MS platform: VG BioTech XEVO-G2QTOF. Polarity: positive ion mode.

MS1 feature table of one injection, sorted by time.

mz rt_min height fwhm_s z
279.231 9.88 2.0e2 3 -
284.912 9.88 1.9e2 4 -
555.283 9.88 1.5e2 2 -
758.569 9.88 1.4e2 5 -
143.958 9.88 2.0e2 2 -
281.250 9.90 2.1e2 3 -
147.075 9.90 2.1e2 1 -
158.960 9.90 2.0e2 3 -
277.212 9.90 1.7e2 3 -
156.992 9.90 1.6e2 2 -
283.262 9.92 2.3e2 3 -
138.056 9.92 1.8e2 1 -
195.994 9.92 1.8e2 2 -
523.351 9.92 4.0e2 3 -
131.533 9.92 2.4e2 3 -
284.909 9.92 2.0e2 2 -
297.246 9.92 2.2e2 2 -
158.957 9.93 1.7e2 2 -
156.991 9.94 2.7e2 2 -
169.085 9.94 1.5e2 2 -
142.125 9.94 1.3e2 2 -
279.230 9.95 2.2e2 2 -
163.040 9.95 1.5e2 4 -
109.522 9.95 1.3e2 2 -
148.060 9.95 2.6e2 2 -
281.254 9.95 1.8e2 1 -
141.982 9.95 3.1e2 6 -
142.988 9.95 1.6e2 1 -
182.961 9.95 1.6e2 2 -
121.065 9.96 1.7e2 1 -
295.227 9.96 1.5e2 2 -
149.929 9.96 1.4e2 3 -
90.505 9.96 5.5e2 16 -
158.963 9.96 2.0e2 2 -
186.980 9.97 4.4e2 10 -
91.503 9.97 3.7e2 6 -
169.084 9.97 3.0e2 1 -
135.081 9.97 2.3e2 2 -
279.235 9.97 2.2e2 2 -
116.067 9.97 1.9e2 1 -
403.261 9.97 1.9e2 4 -
470.330 9.97 1.8e2 5 -
284.915 9.97 1.5e2 4 -
439.282 9.97 4.7e2 4 -
139.991 9.97 4.5e2 1 -
484.337 9.98 6.1e2 4 -
421.271 9.98 7.6e2 5 -
281.247 9.98 2.1e2 4 -
484.344 9.99 7.1e2 3 -
477.240 9.99 2.8e2 4 -
142.122 9.99 1.7e2 3 -
539.337 9.99 1.3e2 5 -
456.309 10.01 2.0e2 6 -
421.277 10.02 6.9e2 2 1
114.016 10.02 1.5e2 3 -
251.137 10.02 1.3e2 7 -
148.059 10.02 2.6e2 5 -
101.071 10.02 2.4e2 4 -
625.262 10.02 1.6e2 3 -
113.017 10.03 3.1e2 9 -
195.991 10.03 2.5e2 4 -
485.343 10.03 2.2e2 1 -
169.085 10.03 2.1e2 4 -
637.251 10.03 2.0e2 1 -
643.230 10.03 1.8e2 1 -
188.955 10.03 1.7e2 2 -
707.219 10.03 1.7e2 4 -
675.222 10.03 6.0e2 4 -
675.242 10.03 2.8e2 5 -
205.193 10.03 2.5e2 1 -
687.251 10.03 2.3e2 2 -
279.233 10.03 2.0e2 4 -
689.197 10.03 1.6e2 2 -
153.128 10.03 1.6e2 2 -
674.217 10.04 4.5e2 2 -
643.238 10.04 4.2e2 2 -
692.232 10.04 2.9e2 3 -
110.019 10.04 2.3e2 2 -
182.962 10.04 2.2e2 3 -
674.226 10.04 4.4e2 3 -
637.266 10.04 3.8e2 4 -
421.266 10.04 2.3e2 2 -
689.230 10.04 2.2e2 3 -
653.247 10.04 1.8e2 4 -
686.245 10.04 1.3e2 2 -
669.253 10.05 4.8e2 3 -
691.217 10.05 4.4e2 2 1
621.269 10.05 3.1e2 3 -
687.224 10.05 3.0e2 2 -
642.233 10.05 3.0e2 3 -
171.151 10.05 1.3e2 7 -
659.218 10.05 4.2e2 3 -
311.259 10.05 1.6e2 1 -
721.199 10.05 1.4e2 3 1
653.268 10.06 2.6e2 3 1
158.958 10.06 1.6e2 4 -
297.243 10.06 2.2e2 2 -
160.983 10.06 1.5e2 7 -
670.265 10.06 1.4e2 4 -
677.237 10.07 2.2e2 4 -
674.203 10.07 2.1e2 3 -
659.227 10.07 4.0e2 4 -
638.263 10.07 2.2e2 1 1
121.064 10.07 2.4e2 3 -
689.220 10.07 2.2e2 4 -
147.935 10.07 2.0e2 2 -
101.069 10.07 1.8e2 5 -
676.223 10.08 2.5e2 1 -
284.911 10.08 2.2e2 3 -
223.987 10.08 4.0e2 3 -
163.038 10.08 2.5e2 3 -
658.211 10.08 2.0e2 2 -
156.990 10.08 1.8e2 4 -
673.200 10.08 1.7e2 2 -
205.087 10.09 2.0e2 6 -
176.092 10.09 1.8e2 6 -
195.997 10.09 1.8e2 4 -
149.933 10.10 2.2e2 2 -
188.958 10.10 1.9e2 3 -
279.161 10.10 4.4e2 2 -
165.981 10.10 1.5e2 2 -
131.533 10.10 3.8e2 5 -
141.983 10.10 3.2e2 2 -
369.170 10.10 1.7e2 3 -
283.263 10.11 3.4e2 4 -
255.233 10.11 3.2e2 2 -
91.501 10.11 2.5e2 2 -
85.078 10.11 1.7e2 4 -
186.980 10.12 4.4e2 7 -
147.077 10.12 2.1e2 4 -
149.929 10.12 2.0e2 2 -
128.107 10.12 1.8e2 8 -
195.992 10.12 1.4e2 5 -
149.023 10.12 8.3e2 6 1
140.996 10.12 2.7e2 3 -
284.914 10.12 2.1e2 4 -
160.098 10.12 1.4e2 3 -
106.086 10.12 1.8e2 2 -
151.036 10.12 1.5e2 2 -
465.262 10.12 1.5e2 2 -
279.234 10.13 1.6e2 2 -
156.986 10.13 2.2e2 2 -
147.934 10.13 1.6e2 1 -
190.958 10.13 1.5e2 4 -
945.364 10.14 1.5e2 4 -
142.119 10.14 1.4e2 3 -
109.521 10.14 1.4e2 8 -
113.017 10.15 4.6e2 7 -
639.287 10.15 2.4e2 5 -
638.270 10.15 2.0e2 3 -
147.074 10.15 1.8e2 4 -
689.241 10.15 5.4e2 3 1
283.259 10.16 3.9e2 2 -
688.232 10.16 3.1e2 4 -
705.225 10.16 2.3e2 5 -
733.247 10.16 2.1e2 5 -
190.955 10.16 2.0e2 4 -
719.223 10.18 4.3e2 3 1
704.237 10.18 3.8e2 4 -
721.248 10.18 2.7e2 4 -
94.044 10.18 2.4e2 2 -
738.236 10.18 1.5e2 3 -
688.251 10.18 2.0e2 2 -
114.016 10.18 1.9e2 4 -
110.021 10.18 1.6e2 3 -
722.229 10.18 1.4e2 2 -
683.267 10.19 2.7e2 2 -
737.220 10.19 1.8e2 3 -
99.511 10.19 1.6e2 5 -
283.267 10.19 4.2e2 2 -
148.060 10.19 2.3e2 3 -
465.266 10.19 1.8e2 1 -
704.214 10.20 2.8e2 5 -
142.123 10.20 2.4e2 4 -
705.249 10.20 3.3e2 3 -
251.138 10.20 1.5e2 10 -
447.258 10.20 1.5e2 1 -
721.228 10.20 2.6e2 2 -
284.272 10.20 1.4e2 4 -
112.522 10.21 2.5e2 5 -
169.085 10.21 2.3e2 6 -
147.930 10.21 1.8e2 5 -
121.065 10.21 2.0e2 6 -
148.057 10.21 1.9e2 2 -
156.987 10.22 2.1e2 3 -
135.080 10.22 3.1e2 6 -
195.994 10.22 2.3e2 1 -
116.070 10.22 1.4e2 6 -
255.231 10.23 2.2e2 4 -
101.071 10.23 1.4e2 4 -
465.259 10.23 2.1e2 3 -
114.016 10.23 1.5e2 2 -
149.026 10.23 1.3e2 2 -
283.261 10.24 4.7e2 1 -
186.979 10.24 2.9e2 5 -
186.983 10.24 5.0e2 3 -
90.510 10.24 2.3e2 2 -
128.106 10.24 2.3e2 2 -
182.960 10.25 1.7e2 9 -
758.567 10.25 1.3e2 4 -
